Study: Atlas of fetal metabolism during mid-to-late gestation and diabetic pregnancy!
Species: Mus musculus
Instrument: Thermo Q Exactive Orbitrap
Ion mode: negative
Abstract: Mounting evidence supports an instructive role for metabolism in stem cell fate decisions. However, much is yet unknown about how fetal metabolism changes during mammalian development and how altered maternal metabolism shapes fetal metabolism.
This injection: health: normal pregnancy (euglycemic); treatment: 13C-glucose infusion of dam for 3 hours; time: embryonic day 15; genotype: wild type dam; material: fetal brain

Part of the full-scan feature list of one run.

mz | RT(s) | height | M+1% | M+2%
203.066 | 513 | 7.4e4 | - | -
426.052 | 513 | 7.3e4 | - | -
147.010 | 513 | 6.3e4 | - | -
190.991 | 513 | 6.2e4 | - | -
147.076 | 513 | 6.1e4 | - | -
313.003 | 513 | 6.0e4 | - | -
606.470 | 513 | 5.6e4 | - | -
319.043 | 513 | 5.1e4 | - | -
326.038 | 513 | 3.8e4 | - | -
417.051 | 513 | 3.4e4 | - | -
517.112 | 513 | 3.2e4 | - | -
78.955 | 513 | 3.1e4 | - | -
94.969 | 513 | 2.8e4 | - | -
399.041 | 513 | 2.5e4 | - | -
128.980 | 513 | 2.1e4 | - | -
612.093 | 516 | 2.1e5 | 25 | 20
258.038 | 516 | 1.9e5 | - | -
298.023 | 516 | 1.8e5 | - | -
316.034 | 516 | 1.6e5 | - | -
466.001 | 516 | 1.5e5 | 30 | -
99.007 | 516 | 1.3e5 | - | -
853.050 | 516 | 1.1e5 | - | -
73.028 | 516 | 1.1e5 | - | -
212.507 | 516 | 9.1e4 | - | -
290.967 | 516 | 9.1e4 | - | -
430.035 | 516 | 8.7e4 | - | -
503.999 | 516 | 8.0e4 | - | -
431.038 | 516 | 6.7e4 | - | -
120.980 | 516 | 6.6e4 | - | -
400.055 | 516 | 5.8e4 | - | -
129.037 | 516 | 5.8e4 | - | -
191.996 | 516 | 4.8e4 | - | -
447.990 | 516 | 4.2e4 | - | -
146.983 | 516 | 4.1e4 | - | -
158.924 | 516 | 3.7e4 | - | -
305.543 | 516 | 3.5e4 | - | -
117.052 | 516 | 3.2e4 | - | -
106.506 | 516 | 2.7e4 | - | -
151.520 | 516 | 2.6e4 | - | -
382.995 | 516 | 2.1e4 | - | -
95.004 | 516 | 2.0e4 | - | -
205.159 | 516 | 1.8e4 | - | -
357.067 | 516 | 1.8e4 | - | -
168.990 | 519 | 2.1e5 | 17 | -
115.049 | 519 | 2.1e5 | - | -
243.027 | 519 | 1.9e5 | - | -
193.027 | 519 | 1.6e5 | - | -
171.040 | 519 | 1.4e5 | - | -
189.051 | 519 | 7.6e4 | - | -
150.039 | 519 | 7.6e4 | - | -
172.000 | 519 | 6.2e4 | - | -
426.114 | 519 | 5.4e4 | - | -
425.919 | 519 | 5.4e4 | 124 | -
339.056 | 519 | 4.0e4 | - | -
616.148 | 519 | 2.9e4 | - | -
131.025 | 519 | 2.4e4 | - | -
100.011 | 519 | 2.2e4 | - | -
251.003 | 519 | 1.8e4 | - | -
351.047 | 522 | 1.7e5 | - | -
567.040 | 522 | 1.4e5 | - | -
708.059 | 522 | 1.1e5 | - | -
464.047 | 522 | 6.8e4 | - | -
323.077 | 522 | 6.7e4 | - | -
492.066 | 522 | 6.5e4 | - | -
312.025 | 522 | 5.9e4 | - | -
202.071 | 522 | 5.0e4 | - | -
146.980 | 522 | 4.5e4 | - | -
184.931 | 522 | 3.3e4 | - | -
464.096 | 522 | 3.1e4 | - | -
116.985 | 522 | 3.0e4 | - | -
74.031 | 522 | 2.8e4 | - | -
182.999 | 522 | 2.5e4 | - | -
364.984 | 522 | 2.4e4 | - | -
192.013 | 522 | 2.3e4 | - | -
147.005 | 522 | 1.9e4 | - | -
398.130 | 526 | 1.2e5 | - | -
139.986 | 526 | 9.3e4 | - | -
447.095 | 526 | 9.1e4 | - | -
849.078 | 526 | 7.5e4 | - | -
180.003 | 526 | 5.8e4 | - | -
172.024 | 526 | 5.2e4 | - | -
184.987 | 526 | 3.9e4 | - | -
330.070 | 526 | 3.8e4 | - | -
467.090 | 526 | 3.5e4 | - | -
303.000 | 526 | 3.1e4 | - | -
332.038 | 526 | 3.0e4 | - | -
238.108 | 526 | 2.8e4 | - | -
161.993 | 529 | 1.9e5 | - | -
340.997 | 529 | 1.6e5 | - | -
141.008 | 529 | 1.5e5 | - | -
986.125 | 529 | 1.4e5 | - | -
585.051 | 529 | 1.2e5 | - | -
351.099 | 529 | 1.0e5 | - | -
726.070 | 529 | 8.9e4 | - | -
223.993 | 529 | 5.6e4 | - | -
195.968 | 529 | 5.5e4 | - | -
464.005 | 529 | 4.7e4 | - | -
539.148 | 529 | 4.6e4 | - | -
179.991 | 529 | 4.2e4 | - | -
350.049 | 529 | 3.8e4 | - | -
184.060 | 529 | 3.1e4 | - | -
182.948 | 529 | 2.4e4 | - | -
95.960 | 529 | 2.1e4 | - | -
492.118 | 529 | 1.9e4 | - | -
157.086 | 529 | 1.8e4 | - | -
233.077 | 532 | 1.4e5 | - | -
103.030 | 532 | 1.3e5 | - | -
407.106 | 532 | 1.3e5 | - | -
139.988 | 532 | 1.2e5 | - | -
140.003 | 532 | 1.1e5 | - | -
140.034 | 532 | 9.9e4 | - | -
260.088 | 532 | 9.0e4 | - | -
140.019 | 532 | 8.5e4 | - | -
295.966 | 532 | 6.4e4 | - | -
276.083 | 532 | 5.8e4 | - | -
295.081 | 532 | 5.6e4 | - | -
161.008 | 532 | 4.7e4 | - | -
488.057 | 532 | 3.5e4 | - | -
160.024 | 532 | 3.4e4 | - | -
177.039 | 532 | 3.4e4 | - | -
78.950 | 532 | 3.2e4 | - | -
266.088 | 535 | 2.2e5 | - | -
661.045 | 535 | 2.1e5 | - | -
167.996 | 535 | 2.0e5 | - | -
219.977 | 535 | 1.9e5 | - | -
253.049 | 535 | 1.8e5 | 24 | -
520.026 | 535 | 1.6e5 | - | -
802.064 | 535 | 1.5e5 | - | -
246.073 | 535 | 1.4e5 | - | -
303.094 | 535 | 1.3e5 | - | -
240.018 | 535 | 1.0e5 | - | -
201.051 | 535 | 8.6e4 | - | -
274.141 | 535 | 6.9e4 | - | -
231.027 | 535 | 4.7e4 | - | -
463.063 | 535 | 4.1e4 | - | -
483.075 | 535 | 4.1e4 | - | -
78.939 | 535 | 2.6e4 | - | -
364.065 | 538 | 2.1e5 | - | -
366.108 | 538 | 2.1e5 | - | -
397.078 | 538 | 1.8e5 | - | -
297.955 | 538 | 1.6e5 | - | -
400.989 | 538 | 1.6e5 | - | -
179.028 | 538 | 1.5e5 | - | -
179.080 | 538 | 1.4e5 | - | -
103.002 | 538 | 1.3e5 | - | -
252.924 | 538 | 1.2e5 | - | -
319.036 | 538 | 1.0e5 | - | -
342.056 | 538 | 8.3e4 | - | -
163.024 | 538 | 7.4e4 | - | -
379.068 | 538 | 7.2e4 | - | -
287.994 | 538 | 7.2e4 | - | -
318.988 | 538 | 6.7e4 | - | -
234.913 | 538 | 6.5e4 | - | -
135.011 | 538 | 6.0e4 | - | -
400.040 | 538 | 5.4e4 | - | -
232.021 | 538 | 5.3e4 | - | -
140.018 | 538 | 5.2e4 | - | -
396.082 | 538 | 4.7e4 | - | -
194.996 | 538 | 2.9e4 | - | -
291.012 | 541 | 2.1e5 | - | -
357.947 | 541 | 2.1e5 | - | -
96.994 | 541 | 2.0e5 | - | -
194.935 | 541 | 2.0e5 | - | -
284.022 | 541 | 1.9e5 | - | -
259.970 | 541 | 1.7e5 | - | -
476.983 | 541 | 1.6e5 | - | -
326.988 | 541 | 1.5e5 | - | -
574.960 | 541 | 1.5e5 | - | -
96.978 | 541 | 1.4e5 | - | -
394.067 | 541 | 1.3e5 | - | -
715.980 | 541 | 1.3e5 | - | -
194.973 | 541 | 1.3e5 | - | -
117.009 | 541 | 1.2e5 | - | -
431.035 | 541 | 1.1e5 | - | -
420.021 | 541 | 1.0e5 | - | -
314.880 | 541 | 9.3e4 | - | -
268.983 | 541 | 7.9e4 | - | -
362.996 | 541 | 7.8e4 | - | -
377.921 | 541 | 6.9e4 | - | -
179.088 | 541 | 6.2e4 | - | -
335.101 | 541 | 6.1e4 | - | -
175.946 | 541 | 5.5e4 | - | -
96.964 | 541 | 5.5e4 | - | -
440.033 | 541 | 5.0e4 | - | -
179.023 | 541 | 4.9e4 | - | -
225.061 | 541 | 4.7e4 | - | -
311.168 | 541 | 4.3e4 | - | -
139.006 | 541 | 4.1e4 | - | -
439.085 | 541 | 3.1e4 | - | -
113.023 | 541 | 3.1e4 | - | -
245.027 | 541 | 3.0e4 | - | -
325.184 | 541 | 2.9e4 | - | -
78.976 | 541 | 2.7e4 | - | -
433.942 | 544 | 2.2e5 | - | -
359.119 | 544 | 1.7e5 | - | -
672.937 | 544 | 1.4e5 | - | -
455.924 | 544 | 1.3e5 | - | -
122.906 | 544 | 1.2e5 | - | -
523.997 | 544 | 1.1e5 | - | -
336.870 | 544 | 9.9e4 | - | -
398.955 | 544 | 9.6e4 | - | -
255.912 | 544 | 9.6e4 | - | -
264.039 | 544 | 9.2e4 | - | -
196.894 | 544 | 8.6e4 | - | -
182.955 | 544 | 8.4e4 | - | -
201.037 | 544 | 7.7e4 | - | -
318.860 | 544 | 7.7e4 | - | -
694.919 | 544 | 7.5e4 | - | -
125.023 | 544 | 6.3e4 | - | -
256.910 | 544 | 6.1e4 | - | -
553.901 | 544 | 5.8e4 | - | -
261.037 | 544 | 5.7e4 | - | -
235.013 | 544 | 4.5e4 | - | -
239.076 | 544 | 4.5e4 | - | -
141.018 | 544 | 3.8e4 | - | -
137.939 | 544 | 3.7e4 | - | -
182.996 | 544 | 3.6e4 | - | -
280.035 | 544 | 3.0e4 | - | -
206.066 | 544 | 3.0e4 | - | -
323.069 | 547 | 2.1e5 | - | -
320.066 | 547 | 2.1e5 | - | -
387.117 | 547 | 2.0e5 | - | -
179.120 | 547 | 1.9e5 | - | -
263.035 | 547 | 1.8e5 | - | -
531.918 | 547 | 1.8e5 | - | -
299.014 | 547 | 1.8e5 | - | -
194.875 | 547 | 1.7e5 | - | -
96.944 | 547 | 1.6e5 | - | -
178.993 | 547 | 1.4e5 | - | -
560.139 | 547 | 1.4e5 | 25 | -
414.845 | 547 | 1.4e5 | - | -
308.057 | 547 | 1.3e5 | - | -
361.012 | 547 | 1.2e5 | - | -
96.958 | 547 | 1.1e5 | - | -
135.944 | 547 | 1.0e5 | - | -
324.073 | 547 | 9.2e4 | - | -
396.991 | 547 | 8.9e4 | - | -
362.015 | 547 | 8.7e4 | - | -
488.876 | 547 | 8.0e4 | - | -
496.931 | 547 | 6.6e4 | - | -
629.895 | 547 | 5.9e4 | - | -
382.995 | 547 | 5.7e4 | - | -
651.877 | 547 | 5.4e4 | - | -
460.995 | 547 | 5.3e4 | - | -
394.845 | 547 | 5.2e4 | - | -
555.863 | 547 | 4.5e4 | - | -
179.083 | 547 | 4.5e4 | - | -
96.955 | 547 | 4.4e4 | - | -
502.029 | 547 | 4.3e4 | - | -
284.267 | 547 | 3.6e4 | - | -
398.885 | 547 | 3.3e4 | - | -
179.040 | 547 | 3.3e4 | - | -
219.035 | 547 | 2.9e4 | - | -
260.125 | 547 | 2.5e4 | - | -
143.034 | 547 | 2.2e4 | - | -
512.821 | 550 | 2.2e5 | - | -
96.993 | 550 | 1.8e5 | - | -
134.057 | 550 | 1.8e5 | - | -
132.993 | 550 | 1.4e5 | - | -
134.012 | 550 | 1.3e5 | - | -
543.029 | 550 | 1.2e5 | - | -
432.856 | 550 | 1.2e5 | - | -
135.061 | 550 | 1.2e5 | - | -
134.011 | 550 | 1.1e5 | - | -
133.005 | 550 | 1.0e5 | - | -
133.035 | 550 | 1.0e5 | - | -
179.064 | 550 | 1.0e5 | - | -
316.954 | 550 | 9.9e4 | - | -
137.024 | 550 | 9.7e4 | - | -
239.980 | 550 | 9.3e4 | - | -
738.982 | 550 | 8.6e4 | - | -
203.066 | 550 | 7.8e4 | - | -
610.799 | 550 | 7.6e4 | - | -
480.982 | 550 | 7.1e4 | - | -
510.859 | 550 | 7.1e4 | - | -
276.032 | 550 | 6.0e4 | - | -
105.018 | 550 | 5.6e4 | - | -
198.917 | 550 | 5.5e4 | - | -
457.985 | 550 | 5.1e4 | - | -
133.995 | 550 | 4.4e4 | - | -
504.010 | 550 | 4.1e4 | - | -
115.035 | 550 | 3.8e4 | - | -
225.984 | 550 | 3.8e4 | - | -
406.034 | 550 | 3.7e4 | - | -
312.977 | 550 | 3.7e4 | - | -
234.001 | 550 | 3.6e4 | - | -
232.902 | 550 | 3.3e4 | - | -
73.019 | 550 | 3.0e4 | - | -
330.879 | 550 | 3.0e4 | - | -
318.960 | 550 | 2.7e4 | - | -
93.033 | 550 | 2.3e4 | - | -
315.957 | 550 | 2.1e4 | - | -
118.012 | 554 | 1.7e5 | - | -
231.994 | 554 | 1.7e5 | - | -
269.977 | 554 | 1.7e5 | - | -
232.997 | 554 | 1.1e5 | - | -
96.972 | 554 | 1.1e5 | - | -
364.944 | 554 | 1.1e5 | - | -
274.025 | 554 | 1.0e5 | - | -
641.006 | 554 | 5.6e4 | - | -
72.992 | 554 | 5.5e4 | - | -
72.016 | 554 | 5.5e4 | - | -
429.019 | 554 | 4.7e4 | - | -
662.988 | 554 | 3.6e4 | - | -
96.962 | 554 | 3.0e4 | - | -
519.051 | 554 | 2.9e4 | - | -
276.970 | 554 | 2.4e4 | - | -
293.046 | 557 | 2.3e5 | - | -
133.975 | 557 | 1.9e5 | - | -
390.019 | 557 | 1.7e5 | - | -
133.017 | 557 | 1.4e5 | - | -
134.978 | 557 | 1.3e5 | - | -
391.023 | 557 | 1.3e5 | - | -
349.021 | 557 | 1.2e5 | 38 | -
133.003 | 557 | 1.2e5 | - | -
294.049 | 557 | 1.1e5 | - | -
133.024 | 557 | 1.1e5 | - | -
134.032 | 557 | 7.9e4 | - | -
484.986 | 557 | 7.4e4 | - | -
295.053 | 557 | 6.3e4 | - | -
392.026 | 557 | 5.8e4 | - | -
114.970 | 557 | 4.5e4 | - | -
252.973 | 557 | 4.3e4 | - | -
304.015 | 557 | 4.2e4 | - | -
134.007 | 557 | 4.1e4 | - | -
135.981 | 557 | 4.1e4 | - | -
486.992 | 557 | 3.9e4 | - | -
184.893 | 557 | 3.8e4 | - | -
534.803 | 557 | 3.3e4 | - | -
348.025 | 557 | 3.2e4 | - | -
306.022 | 557 | 3.0e4 | - | -
182.947 | 557 | 2.6e4 | - | -
552.952 | 557 | 2.4e4 | - | -
532.840 | 557 | 2.3e4 | - | -
133.030 | 560 | 2.2e5 | - | -
182.897 | 560 | 1.2e5 | - | -
132.999 | 560 | 9.8e4 | - | -
380.022 | 560 | 7.9e4 | - | -
182.955 | 560 | 7.0e4 | - | -
96.978 | 560 | 6.5e4 | - | -
135.037 | 560 | 6.0e4 | - | -
417.020 | 560 | 5.0e4 | - | -
336.886 | 560 | 4.9e4 | - | -
296.056 | 560 | 4.1e4 | - | -
454.837 | 560 | 4.0e4 | - | -
434.863 | 560 | 3.8e4 | - | -
402.968 | 560 | 3.8e4 | - | -
574.935 | 560 | 3.2e4 | - | -
356.861 | 560 | 3.1e4 | - | -
272.947 | 560 | 3.0e4 | - | -
135.005 | 560 | 2.4e4 | - | -
535.036 | 563 | 1.4e5 | 13 | -
319.043 | 563 | 1.4e5 | 27 | 27
426.913 | 563 | 4.3e4 | - | -
135.025 | 563 | 3.1e4 | - | -
322.053 | 563 | 3.1e4 | - | -
135.033 | 563 | 2.8e4 | - | -
308.968 | 563 | 2.5e4 | - | -
415.036 | 566 | 1.3e5 | 17 | -
423.022 | 566 | 9.6e4 | - | -
134.987 | 566 | 7.9e4 | - | -
346.947 | 566 | 7.7e4 | - | -
390.954 | 566 | 5.3e4 | - | -
328.937 | 566 | 4.9e4 | - | -
298.046 | 566 | 4.6e4 | - | -
411.995 | 566 | 4.4e4 | - | -
364.957 | 566 | 3.1e4 | - | -
422.025 | 566 | 2.1e4 | - | -
289.115 | 569 | 1.5e5 | 31 | 27
282.020 | 569 | 1.4e5 | 42 | -
723.912 | 569 | 8.1e4 | 19 | -
283.525 | 569 | 6.1e4 | 38 | -
701.941 | 569 | 6.0e4 | - | -
304.981 | 569 | 5.2e4 | - | -
283.023 | 569 | 3.7e4 | - | -
285.030 | 569 | 3.4e4 | - | -
236.987 | 569 | 3.4e4 | - | -
207.004 | 569 | 2.9e4 | - | -
207.045 | 569 | 2.8e4 | - | -
207.006 | 569 | 2.3e4 | - | -
242.033 | 569 | 2.3e4 | - | -
587.028 | 569 | 2.2e4 | - | -
102.063 | 569 | 2.2e4 | - | -
739.889 | 569 | 2.1e4 | - | -
183.003 | 569 | 1.9e4 | - | -
213.077 | 569 | 1.7e4 | - | -
294.015 | 569 | 1.6e4 | - | -
625.935 | 573 | 1.5e5 | 29 | 21
505.956 | 573 | 7.9e4 | 81 | -
707.064 | 573 | 5.6e4 | - | -
506.103 | 573 | 4.9e4 | - | -
570.962 | 573 | 4.9e4 | - | -
576.948 | 573 | 4.8e4 | 52 | -
293.969 | 573 | 4.7e4 | - | -
78.955 | 573 | 3.6e4 | - | -
645.921 | 573 | 3.0e4 | - | -
312.463 | 573 | 2.8e4 | - | -
573.948 | 573 | 2.6e4 | - | -
232.979 | 573 | 2.4e4 | - | -
584.937 | 573 | 2.3e4 | - | -
